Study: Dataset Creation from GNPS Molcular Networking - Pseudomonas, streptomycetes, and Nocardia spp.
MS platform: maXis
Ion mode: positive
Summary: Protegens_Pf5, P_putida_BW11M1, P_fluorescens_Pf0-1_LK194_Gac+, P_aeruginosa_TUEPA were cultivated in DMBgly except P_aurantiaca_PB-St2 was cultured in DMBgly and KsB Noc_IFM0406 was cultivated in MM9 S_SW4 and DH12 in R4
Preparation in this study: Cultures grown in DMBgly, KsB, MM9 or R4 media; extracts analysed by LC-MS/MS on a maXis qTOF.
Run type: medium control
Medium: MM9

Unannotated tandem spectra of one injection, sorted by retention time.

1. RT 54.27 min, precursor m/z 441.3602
M/Z: 439.3395,441.3558
rel. int.: 1,100

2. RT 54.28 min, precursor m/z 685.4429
M/Z: 71.0856,73.0282,81.0312,85.1013,87.0443,89.0591,97.1007,99.0805,99.1182,101.0743,115.0757,117.0926,177.1116,191.1404,213.2228,227.1262,299.0602,301.2752,355.0710,359.0274,375.2366,389.2519,439.3411,441.3220,483.3643,505.3462,524.4716,551.2863,607.4001,619.5291,621.4149,651.4318,683.4451,683.5101,685.4363
rel. int.: 3,2,4,3,3,6,3,2,2,2,2,4,2,2,2,3,4,2,3,3,2,4,2,3,2,2,2,2,2,3,2,2,3,2,100

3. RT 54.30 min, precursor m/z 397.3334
M/Z: 74.0961,101.0683,108.1454,116.0526,183.0355,185.0512,219.1613,229.1420,229.9741,232.9612,259.1257,265.1085,271.1186,272.1952,272.9181,278.9507,282.1391,283.0273,284.9562,297.1663,311.2939,357.2356,358.9854,375.0023,376.0042,376.9985,378.0025,384.9978,386.0047,386.9979,395.2038,395.2424,395.2917,395.3093,395.4083,397.3290
rel. int.: 1,1,1,2,2,2,1,1,1,1,1,1,1,1,1,1,1,1,1,1,3,1,1,16,2,4,1,2,1,2,2,2,1,1,1,100

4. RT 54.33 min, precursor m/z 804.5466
M/Z: 59.0493,73.0285,81.0309,85.0647,87.0435,89.0592,97.0645,99.0805,101.0600,101.0958,103.0755,115.0757,117.0913,161.1180,185.1154,186.1248,208.1376,233.1748,375.2358,389.2525,433.2768,447.2932,491.3206,511.3353,535.3465,549.3614,563.3763,593.3863,607.4047,621.4182,651.4288,665.4487,709.4698,723.4863,767.5128,804.5402
rel. int.: 19,25,24,16,33,28,16,28,15,20,31,21,37,15,16,16,20,21,15,29,26,23,25,17,21,26,20,20,29,26,29,28,30,23,17,100

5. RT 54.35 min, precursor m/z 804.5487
M/Z: 59.0486,85.0650,87.0442,87.0802,89.0596,99.0804,101.0598,103.0749,117.0914,175.1344,179.1169,186.1235,208.1366,223.8114,233.1749,237.1608,375.2350,389.2530,433.2775,447.2948,477.3038,491.3201,505.3351,540.3558,549.3627,593.3876,607.4035,621.4183,637.4130,651.4280,665.4449,709.4726,723.4897,753.4973,767.5163,804.5397
rel. int.: 39,31,38,39,31,79,44,100,78,34,37,66,36,37,46,39,48,41,46,34,41,64,42,35,53,37,51,41,32,48,65,34,48,32,33,94

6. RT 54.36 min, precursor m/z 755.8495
M/Z: 59.0492,81.0309,87.0444,89.0596,99.0800,101.0598,103.0754,115.0753,117.0912,129.0918,175.1320,179.1162,186.1248,201.1296,208.1376,233.1751,266.1769,375.2387,388.2432,389.2534,433.2779,447.2940,489.3040,491.3190,505.3365,549.3592,607.4025,621.4181,651.4283,665.4449,679.4526,687.4451,709.4745,723.4847,737.5005,755.8403
rel. int.: 40,73,44,43,47,43,56,51,100,53,38,38,48,49,48,42,38,41,38,46,46,54,42,59,57,72,48,37,58,61,44,39,40,49,42,75

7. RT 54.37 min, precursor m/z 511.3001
M/Z: 74.0966,85.0295,86.1042,89.0590,100.0482,101.0575,101.0698,121.9639,183.1318,200.2391,232.9666,237.1058,241.0484,251.1274,252.0841,255.2368,256.9090,258.9014,263.1963,265.1455,289.1725,295.1503,323.1465,363.1833,428.3052,429.2948,441.3537,443.3102,446.2834,509.2686,509.3217,509.3436,509.3820,509.4102,511.2961
rel. int.: 10,4,3,4,3,3,5,4,4,4,3,3,4,4,3,3,4,5,4,6,3,6,3,3,4,5,4,17,4,5,3,4,36,3,100

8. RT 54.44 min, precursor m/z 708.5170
M/Z: 59.0490,87.0444,101.0703,103.0753,117.0917,233.1776,375.2323,383.1398,433.2779,439.2035,440.2072,447.2945,477.3061,495.2666,496.2691,497.2773,505.3352,519.2592,549.3597,551.3292,552.3326,553.3386,593.3880,607.3926,608.3954,609.3984,610.4004,621.4203,637.4163,651.4260,663.4553,664.4589,665.4649,705.5143,706.5001,706.5259
rel. int.: 2,3,3,4,4,2,2,3,5,9,4,3,4,54,15,4,3,5,2,100,52,6,2,89,44,8,3,4,2,2,30,21,4,7,4,5

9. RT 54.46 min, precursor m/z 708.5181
M/Z: 73.0275,81.0308,87.0444,101.0591,101.0715,103.0758,117.0912,375.2332,383.1451,389.2497,433.2764,439.2025,445.2794,447.2903,491.3205,495.2661,496.2710,497.2731,505.3333,519.2616,549.3666,551.3294,552.3329,553.3373,607.3922,608.3964,609.3982,637.4084,663.4540,664.4586,665.4444,665.4612,705.4519,705.5104,705.5594,706.5181
rel. int.: 2,4,4,2,2,3,5,3,2,7,3,6,2,2,3,54,20,4,2,6,2,100,37,8,87,48,8,2,29,16,2,3,2,7,2,8

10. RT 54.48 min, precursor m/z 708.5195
M/Z: 73.0294,81.0314,85.0651,87.0444,99.0805,101.0707,103.0763,117.0908,147.1032,313.1995,373.2197,389.2513,433.2764,439.2037,447.2945,491.3210,495.2667,496.2697,497.2779,503.3162,519.2613,549.3610,551.3297,552.3330,553.3363,554.3409,607.3925,608.3950,609.3996,663.4547,664.4575,665.4600,695.4482,705.5192,706.4703,706.5147
rel. int.: 2,3,2,2,3,3,2,3,2,2,2,3,2,6,2,2,50,19,4,2,3,3,96,41,7,2,100,43,13,31,14,5,2,6,2,6

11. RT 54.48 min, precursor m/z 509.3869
M/Z: 85.1001,89.0599,146.8277,195.1234,201.8979,203.0668,204.0618,208.9975,211.0946,226.9149,227.1245,229.0867,237.1117,240.9549,244.9174,256.9032,258.9056,267.1200,271.0093,281.0993,337.1983,365.2267,377.1877,441.2543,441.2994,443.3115,444.3146,467.3085,469.2343,469.3356,471.2425,506.3394,507.3351,507.3685,507.4084,509.3816
rel. int.: 2,2,1,1,1,1,1,1,2,2,1,1,1,1,1,2,1,2,1,1,2,1,1,1,1,2,1,1,1,1,1,1,3,1,1,100

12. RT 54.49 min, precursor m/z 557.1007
M/Z: 71.0845,74.0957,89.0596,91.0708,101.0715,102.1292,127.1138,131.0871,133.0848,233.0396,289.0659,295.0822,295.1550,299.1503,352.0781,415.2814,419.1621,429.2975,430.3095,431.2310,452.3351,486.3612,489.2359,491.3747,513.3029,513.3819,519.2626,520.2706,553.4040,554.3404,554.4119,554.4581,555.3411,555.3868,555.4238
rel. int.: 5,5,8,4,4,5,6,4,10,5,7,4,4,5,4,4,4,9,4,4,4,4,4,5,5,4,41,9,7,10,18,5,10,6,100

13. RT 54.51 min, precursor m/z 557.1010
M/Z: 71.0854,74.0964,80.0527,89.0608,101.0711,123.0422,133.0874,207.1339,235.1306,237.1084,265.1794,268.1649,301.2069,303.1533,307.1881,359.2190,385.1742,387.2097,418.9935,425.2989,443.3036,445.2690,519.2618,520.2667,553.4100,553.4778,554.3377,554.4174,555.2381,555.3671,555.3866,555.4232,555.4601,555.4890,557.1052
rel. int.: 4,4,2,6,2,3,4,2,4,3,3,3,3,2,3,3,4,4,3,3,4,3,22,7,5,3,5,9,4,5,8,100,5,3,3

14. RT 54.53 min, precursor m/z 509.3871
M/Z: 74.0960,89.0597,101.0697,116.1068,153.0507,205.0453,230.9233,230.9692,240.0923,258.9027,301.1431,443.3088,469.2372,471.2310,506.3378,507.3299,507.3622,507.3971,509.3819
rel. int.: 1,2,1,1,1,1,1,1,1,1,1,1,1,1,1,1,2,1,100

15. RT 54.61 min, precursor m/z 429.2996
M/Z: 90.9745,129.0901,188.0265,189.0149,189.1623,191.0301,192.0315,192.9914,219.0589,235.1328,239.0858,262.1454,301.1235,301.1395,302.1481,311.2952,312.2955,315.1218,316.1268,339.1798,354.2438,361.1701,387.3214,389.2266,426.2914,426.3266,427.2086,427.2453,427.3051,427.3413,429.2960
rel. int.: 1,1,1,1,1,4,1,1,1,1,1,1,1,2,1,4,1,2,1,1,2,1,1,1,1,1,1,3,6,6,100

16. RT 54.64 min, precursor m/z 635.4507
M/Z: 59.0497,71.0843,74.0980,89.0585,101.0704,197.1140,211.0969,215.1641,243.1357,244.1375,253.1054,255.1551,273.1590,283.2637,291.2305,295.1165,303.1588,311.2968,312.3036,320.2263,391.2078,429.2980,430.3023,437.2426,447.3094,449.2835,463.3042,489.3556,620.4232,621.4337,633.3848,633.4539,633.4883,633.5087,633.5441,635.4445
rel. int.: 2,2,2,2,2,2,2,2,14,5,2,2,2,7,2,2,2,7,2,2,2,4,2,2,2,2,2,2,3,2,3,21,3,2,6,100

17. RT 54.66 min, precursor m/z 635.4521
M/Z: 117.0907,239.1483,243.1356,244.1415,283.2621,284.2706,311.2946,329.2375,353.1595,389.2489,398.2283,429.2946,430.2982,431.2623,434.2833,437.2196,451.2253,500.3411,545.3340,571.4233,620.4166,632.4480,632.4861,633.3619,633.4558,633.5135,633.5425,635.4446
rel. int.: 2,3,22,3,10,2,12,2,2,2,2,9,3,2,2,2,2,3,2,2,4,2,2,2,13,2,10,100

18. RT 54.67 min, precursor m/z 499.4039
M/Z: 71.0488,88.0760,137.0611,169.0462,211.0955,236.1638,251.9271,264.1365,285.1065,309.2769,331.2136,337.1660,345.1800,357.1855,369.3206,383.1393,385.1559,403.2312,429.2949,430.2948,430.3345,431.2979,436.1239,437.2148,441.2162,442.2151,458.2766,496.3692,497.2790,497.3508,497.3916,499.3979
rel. int.: 1,1,1,1,1,1,1,1,1,1,1,1,1,1,1,1,1,1,12,1,1,1,1,1,7,1,1,1,9,1,3,100

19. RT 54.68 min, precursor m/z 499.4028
M/Z: 168.0653,191.0291,195.1020,219.0597,231.0830,232.0921,250.2518,269.1331,275.0786,275.1628,319.1404,345.2065,366.1348,385.1527,429.2961,430.2992,431.2433,431.2985,433.9344,441.2176,442.2219,461.2734,461.2961,482.2448,496.3553,497.2798,497.3511,497.3904,499.3974
rel. int.: 1,1,2,1,1,2,1,1,1,1,1,1,1,1,7,1,1,1,1,5,3,1,1,1,1,8,1,3,100

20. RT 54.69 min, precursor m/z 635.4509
M/Z: 59.0493,81.0297,86.0950,101.0605,115.0742,144.0708,207.0996,228.1166,243.1367,244.1397,283.2644,284.1606,284.2649,309.2810,311.2941,312.3009,375.2359,377.2655,389.2493,429.2971,445.1821,487.3256,565.4622,579.3735,620.4183,621.4182,633.1221,633.3588,633.4531,633.5416,633.6194,635.4442
rel. int.: 2,3,2,3,1,2,2,2,21,2,13,2,4,2,12,3,2,2,3,3,2,2,2,2,3,2,2,2,18,6,1,100

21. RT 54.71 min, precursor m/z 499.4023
M/Z: 59.0484,74.0958,89.0590,95.0855,99.0428,105.0347,133.0853,197.0804,249.1850,271.1500,283.0736,369.1491,385.1527,426.1815,429.2947,430.3006,441.2152,442.2242,496.3995,497.2786,497.3611,497.3897,499.3977
rel. int.: 1,1,1,1,1,1,1,1,1,1,1,1,1,1,5,2,5,2,1,9,1,2,100

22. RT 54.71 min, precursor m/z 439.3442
M/Z: 62.9832,74.0970,89.0602,90.9731,97.0699,203.0668,211.0927,215.0645,217.1033,223.0604,224.0865,229.0064,243.0615,249.1455,249.9863,257.0737,259.0551,263.0495,291.1533,300.2897,315.1143,315.1561,327.2289,351.1930,355.1850,371.1189,375.2138,393.1566,397.3852,399.1665,436.3876,437.2493,437.2863,437.3235,437.3642,439.3399
rel. int.: 2,3,2,2,2,2,2,2,2,2,2,2,2,2,2,2,3,2,2,2,2,3,3,2,3,2,4,3,2,2,3,4,2,6,3,100

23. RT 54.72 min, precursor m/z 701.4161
M/Z: 73.0289,81.0305,85.0645,87.0452,89.0596,99.0816,101.0599,117.0910,205.0441,227.1259,299.1851,311.2953,312.2979,331.2119,375.2349,429.2961,430.2999,439.2027,477.3046,495.2659,496.2718,505.3383,519.2643,551.3310,551.3605,552.3331,563.3775,607.3934,608.3966,663.4550,664.4612,665.4631,679.4658,699.4706,699.5084,701.4108
rel. int.: 3,5,2,2,3,2,3,4,2,6,2,5,4,2,3,2,2,3,3,54,8,2,3,100,3,16,3,98,19,38,3,2,2,3,3,13

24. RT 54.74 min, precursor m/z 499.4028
M/Z: 115.0849,157.0185,222.9974,223.0919,283.1683,347.1811,366.1288,374.2366,385.1538,404.8209,427.3059,429.2956,430.2986,441.2167,442.2203,443.2253,468.2777,497.2784,497.3562,497.3881,497.4091,499.3973
rel. int.: 1,1,1,1,1,1,1,1,1,1,1,5,1,6,1,1,1,10,1,2,1,100

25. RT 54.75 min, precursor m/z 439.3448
M/Z: 73.0288,74.0962,87.0448,100.0752,101.0716,102.1268,135.1152,185.1183,202.0435,203.8936,205.0047,210.0393,211.0989,211.1101,217.0797,217.1033,219.0984,233.0765,241.0462,257.1184,263.0910,273.1110,276.1202,284.2459,294.1743,296.2336,315.1224,365.2286,371.1630,373.2256,384.2867,436.4071,437.1818,437.2493,437.3182,439.3395
rel. int.: 2,3,2,3,4,2,2,3,2,2,2,2,2,2,2,3,3,3,3,2,2,2,2,2,2,2,2,3,2,2,4,2,2,2,2,100

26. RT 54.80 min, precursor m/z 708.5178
M/Z: 81.0314,101.0712,383.1404,389.2519,439.2049,440.2068,495.2667,496.2694,497.2735,551.3295,552.3326,553.3362,554.3424,607.3921,608.3953,609.3979,663.4540,664.4585,665.4591,706.5189
rel. int.: 1,2,1,1,5,1,46,15,3,100,36,7,1,83,39,8,30,16,4,1

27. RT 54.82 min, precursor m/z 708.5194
M/Z: 101.0708,117.0911,383.1391,439.2045,440.2102,495.2662,496.2700,497.2748,519.2610,551.3292,552.3331,553.3359,607.3920,608.3954,609.3984,610.4005,663.4542,664.4578,665.4610,705.5087,706.5165
rel. int.: 2,1,1,5,1,57,17,3,2,100,34,8,92,39,8,1,33,16,4,2,2

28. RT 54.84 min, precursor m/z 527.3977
M/Z: 74.0955,89.0591,111.1161,133.0885,140.1436,192.0289,201.1199,214.0841,227.0900,282.0408,283.2617,286.0074,290.2827,340.3032,353.1945,389.1912,395.2350,415.2857,423.3987,457.3233,458.3321,463.3472,524.4396,525.2611,525.2755,525.3378,525.3769,525.4104,527.3937
rel. int.: 1,3,1,1,1,1,1,1,1,1,1,1,1,1,1,1,1,1,1,1,1,1,1,1,1,1,2,2,100

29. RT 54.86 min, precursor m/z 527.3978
M/Z: 89.0600,90.0667,100.1127,103.0753,115.0875,133.0867,215.1251,217.1958,219.0637,232.0919,265.0163,284.2669,327.1962,357.3270,395.3552,397.3192,411.1739,431.3128,444.3148,484.2703,524.3953,524.4370,525.3499,525.3706,525.4183,525.4514,527.3931
rel. int.: 2,1,1,1,1,1,1,1,1,1,1,1,1,1,1,1,1,1,1,1,1,1,1,2,1,1,100

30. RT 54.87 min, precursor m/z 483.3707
M/Z: 59.0480,87.9765,89.0599,116.0517,199.0970,213.0115,228.9061,233.1944,245.9037,271.1906,301.2013,307.1892,308.1973,311.1473,313.9717,358.9860,358.9950,373.1684,376.0056,377.0012,395.1404,415.2773,416.2855,427.3007,441.2981,442.2757,442.2985,443.3168,447.2830,481.2877,481.3496,481.3723,481.4167,483.3667
rel. int.: 1,1,2,1,1,2,1,1,1,1,1,1,1,1,1,1,1,1,1,2,1,4,1,2,1,1,1,1,1,1,1,1,1,100

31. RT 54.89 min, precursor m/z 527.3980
M/Z: 89.0606,102.1287,133.0849,311.2959,313.2721,355.3117,457.3288,524.3604,524.4354,525.3730,525.4135,525.4531,527.3923
rel. int.: 1,1,1,1,1,1,1,1,1,4,2,1,100

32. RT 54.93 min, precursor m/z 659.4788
M/Z: 57.0700,81.0310,89.0596,165.0909,166.0931,204.1029,205.1080,221.1548,222.1557,225.1293,281.1907,282.1966,312.2995,333.1469,355.0685,375.2520,377.2845,383.1421,389.2104,392.3077,393.3098,394.3079,439.2043,440.2077,495.2669,496.2703,497.2753,520.2659,551.3287,551.3765,552.3342,591.5007,607.3914,608.3964,657.4552,659.4717
rel. int.: 1,3,2,6,2,8,1,8,2,5,10,4,2,2,1,1,5,2,3,7,1,2,12,3,100,19,2,4,67,1,10,1,26,6,9,93

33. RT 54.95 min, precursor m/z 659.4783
M/Z: 57.0702,89.0594,115.0765,117.0915,165.0914,166.0960,204.1026,205.0450,221.1539,225.1287,227.1252,233.1755,237.1119,277.0865,281.1909,282.1952,312.3002,333.1483,337.2546,389.2085,392.3084,393.3093,439.2029,440.2050,495.2668,496.2706,519.2642,547.3480,551.3297,552.3336,591.3837,607.3911,608.3942,657.4554,657.5281,659.4717
rel. int.: 2,2,2,1,7,2,6,1,10,8,2,2,2,2,9,3,2,3,3,3,8,4,14,3,93,23,2,1,73,21,1,21,6,6,1,100

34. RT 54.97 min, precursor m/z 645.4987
M/Z: 74.0954,89.0597,102.1271,117.0908,205.1446,233.0751,233.0930,248.0921,269.2474,283.2640,364.2241,419.2576,443.3101,447.2930,475.2872,489.3092,491.3347,507.3812,533.3472,577.4466,643.4046,643.4134,643.4426,643.4738,643.5119,643.5640,643.6023,645.4919
rel. int.: 1,2,5,1,2,2,1,1,4,1,1,1,2,1,1,2,2,1,1,1,1,1,3,2,1,1,1,100

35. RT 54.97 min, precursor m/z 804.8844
M/Z: 73.0285,81.0314,87.0813,89.0598,99.0806,101.0600,103.0759,117.0913,129.0904,142.0978,157.1223,175.1334,186.1254,230.1501,233.1744,237.1577,389.2514,433.2774,445.2795,447.2930,489.3029,491.3213,505.3361,535.3435,549.3618,563.3768,593.3892,607.4017,621.4183,651.4318,665.4434,709.4724,723.4850,737.5018,767.5154,804.8785
rel. int.: 39,49,34,30,70,60,63,70,36,45,34,51,44,31,51,47,36,65,35,44,30,75,40,56,62,38,48,51,48,36,46,33,39,37,51,100

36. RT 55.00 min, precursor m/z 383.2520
M/Z: 69.0453,72.0439,72.0806,83.0877,87.0429,97.0757,97.1003,100.0755,102.1287,113.0962,116.0524,135.0088,154.0562,176.0692,189.8815,201.0352,216.1399,217.1059,223.0943,251.1280,258.1435,273.1080,315.1777,317.1913,321.2515,339.1891,341.1572,349.1595,353.2027,354.2088,365.1541,381.2008,381.2243,381.2618,381.3299,383.2493
rel. int.: 1,3,2,2,1,2,2,2,1,1,3,2,1,2,2,1,2,2,2,2,2,2,1,1,1,1,1,1,4,4,1,4,5,2,2,100

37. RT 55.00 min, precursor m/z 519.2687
M/Z: 101.0705,102.1278,115.0845,147.1000,199.1340,211.0932,236.1632,237.1643,245.0460,251.0444,278.1163,307.1078,308.1122,311.2980,351.2322,354.0968,363.1728,364.1751,375.2311,386.1862,419.2309,461.3611,516.3589,516.3899,516.4619,517.2648,517.2941,517.3717,517.4183,519.2614
rel. int.: 2,1,1,1,2,1,4,1,2,1,1,6,1,2,1,1,5,2,1,1,1,1,1,2,1,1,1,38,2,100
